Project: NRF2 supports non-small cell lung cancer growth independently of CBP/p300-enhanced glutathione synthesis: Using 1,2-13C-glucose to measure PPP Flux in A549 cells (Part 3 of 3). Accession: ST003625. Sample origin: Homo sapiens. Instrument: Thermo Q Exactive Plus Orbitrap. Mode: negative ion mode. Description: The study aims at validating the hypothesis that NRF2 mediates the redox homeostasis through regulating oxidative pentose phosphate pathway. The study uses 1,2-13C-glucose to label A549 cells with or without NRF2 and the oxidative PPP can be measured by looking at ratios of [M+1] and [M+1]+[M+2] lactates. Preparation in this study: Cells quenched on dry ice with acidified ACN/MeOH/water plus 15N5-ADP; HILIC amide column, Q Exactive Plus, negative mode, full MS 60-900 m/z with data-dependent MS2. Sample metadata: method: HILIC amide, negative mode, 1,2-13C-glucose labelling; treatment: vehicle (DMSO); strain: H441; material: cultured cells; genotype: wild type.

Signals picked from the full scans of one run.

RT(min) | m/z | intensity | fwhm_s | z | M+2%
1.99 | 195.078 | 1.4e6 | 6 | 1 | -
1.99 | 135.970 | 9.7e5 | 48 | - | -
1.99 | 277.110 | 5.0e5 | 5 | - | -
2.00 | 61.017 | 4.6e6 | 2 | - | -
2.00 | 123.901 | 1.4e6 | 5 | - | -
2.00 | 455.235 | 5.3e5 | 12 | - | -
2.00 | 158.911 | 1.1e6 | 43 | - | -
2.00 | 255.099 | 4.7e5 | 6 | - | -
2.01 | 141.016 | 4.4e6 | 2 | - | -
2.01 | 137.035 | 1.7e6 | 3 | - | -
2.02 | 194.905 | 1.6e6 | 14 | - | -
2.02 | 105.016 | 4.0e5 | 6 | - | -
2.02 | 89.014 | 4.3e6 | 3 | 1 | -
2.02 | 222.161 | 6.1e5 | 5 | 1 | -
2.02 | 224.168 | 5.5e5 | 5 | 1 | -
2.02 | 481.223 | 4.2e5 | 11 | - | -
2.02 | 61.987 | 2.6e6 | 20 | - | -
2.02 | 160.911 | 1.1e6 | 44 | - | -
2.03 | 188.007 | 3.4e5 | 2 | - | -
2.03 | 186.000 | 4.2e5 | 2 | - | -
2.04 | 141.016 | 4.5e6 | 2 | - | -
2.04 | 123.901 | 1.9e6 | 2 | - | -
2.04 | 61.017 | 4.4e6 | 2 | - | -
2.05 | 132.867 | 6.0e5 | 1 | - | -
2.05 | 248.846 | 3.5e5 | 8 | - | -
2.06 | 137.035 | 3.1e6 | 3 | 1 | 3
2.06 | 92.927 | 2.6e6 | 1 | - | -
2.06 | 93.045 | 6.5e5 | 6 | - | -
2.06 | 415.198 | 4.9e5 | 3 | 1 | 29
2.06 | 155.865 | 3.7e5 | 5 | - | -
2.07 | 135.970 | 9.3e5 | 34 | - | -
2.07 | 174.963 | 5.5e5 | 5 | - | -
2.07 | 354.044 | 3.3e5 | 2 | - | -
2.07 | 427.257 | 3.2e5 | 3 | - | -
2.08 | 189.076 | 4.3e5 | 5 | - | -
2.08 | 260.145 | 3.6e5 | 2 | - | -
2.08 | 194.905 | 1.2e6 | 2 | - | -
2.08 | 79.956 | 1.0e6 | 4 | - | -
2.09 | 259.059 | 5.2e5 | 4 | - | -
2.09 | 112.954 | 4.8e5 | 4 | - | -
2.09 | 565.346 | 4.6e5 | 6 | - | -
2.09 | 204.942 | 3.4e5 | 4 | - | -
2.09 | 294.032 | 1.0e6 | 5 | 1 | 46
2.09 | 224.068 | 8.4e5 | 5 | - | -
2.10 | 186.195 | 8.7e5 | 3 | - | -
2.10 | 171.831 | 7.3e5 | 23 | - | -
2.10 | 123.901 | 4.8e6 | 9 | - | -
2.10 | 152.939 | 3.6e6 | 7 | - | -
2.10 | 258.055 | 3.5e6 | 5 | - | -
2.10 | 188.035 | 3.1e6 | 33 | - | -
2.10 | 169.833 | 1.9e6 | 21 | - | -
2.10 | 339.229 | 1.5e6 | 6 | 1 | -
2.10 | 154.936 | 1.1e6 | 6 | - | -
2.10 | 260.062 | 3.2e5 | 4 | - | -
2.11 | 132.867 | 4.4e6 | 4 | - | -
2.11 | 96.975 | 2.4e6 | 10 | - | -
2.11 | 125.899 | 1.6e6 | 5 | 1 | 47
2.11 | 212.950 | 1.4e6 | 4 | - | -
2.11 | 144.044 | 1.0e6 | 8 | - | -
2.11 | 95.951 | 8.3e5 | 30 | - | -
2.11 | 180.992 | 6.3e5 | 7 | - | -
2.11 | 213.017 | 5.2e5 | 4 | - | -
2.11 | 187.110 | 4.5e5 | 4 | - | -
2.11 | 242.140 | 3.8e5 | 5 | - | -
2.11 | 166.017 | 2.8e6 | 3 | - | -
2.11 | 564.343 | 1.3e6 | 5 | - | -
2.11 | 566.339 | 4.1e5 | 6 | - | -
2.11 | 215.014 | 3.4e5 | 4 | - | -
2.11 | 530.372 | 3.7e5 | 6 | - | -
2.12 | 125.096 | 2.5e6 | 4 | - | -
2.12 | 128.009 | 9.7e5 | 5 | - | -
2.12 | 95.983 | 5.1e5 | 6 | - | -
2.12 | 135.050 | 4.0e5 | 4 | - | -
2.13 | 249.970 | 6.6e5 | 99 | - | -
2.13 | 125.899 | 1.6e6 | 5 | - | -
2.14 | 125.096 | 5.0e6 | 1 | - | -
2.14 | 155.001 | 6.1e5 | 3 | - | -
2.14 | 136.891 | 4.9e6 | 68 | - | -
2.14 | 166.017 | 3.7e6 | 2 | - | -
2.14 | 137.891 | 6.8e5 | 50 | - | -
2.14 | 153.868 | 5.0e5 | 22 | - | -
2.14 | 189.121 | 3.6e5 | 3 | - | -
2.15 | 132.899 | 1.1e6 | 43 | - | -
2.15 | 158.020 | 6.0e5 | 7 | - | -
2.15 | 286.039 | 4.7e5 | 7 | - | -
2.15 | 167.836 | 1.4e6 | 21 | - | -
2.15 | 142.123 | 1.2e6 | 3 | - | -
2.15 | 373.234 | 4.6e5 | 3 | - | -
2.16 | 135.894 | 1.9e6 | 56 | - | -
2.16 | 115.014 | 8.2e5 | 4 | - | -
2.16 | 201.026 | 8.1e5 | 4 | - | -
2.16 | 249.099 | 6.3e5 | 5 | - | -
2.16 | 244.072 | 3.4e5 | 4 | - | -
2.16 | 166.017 | 4.4e6 | 1 | - | -
2.16 | 168.102 | 6.2e5 | 4 | - | -
2.16 | 285.076 | 5.9e5 | 9 | - | -
2.17 | 187.110 | 1.7e6 | 3 | - | -
2.17 | 178.843 | 7.2e5 | 29 | - | -
2.17 | 95.979 | 5.2e5 | 7 | - | -
2.18 | 156.040 | 5.8e5 | 7 | - | -
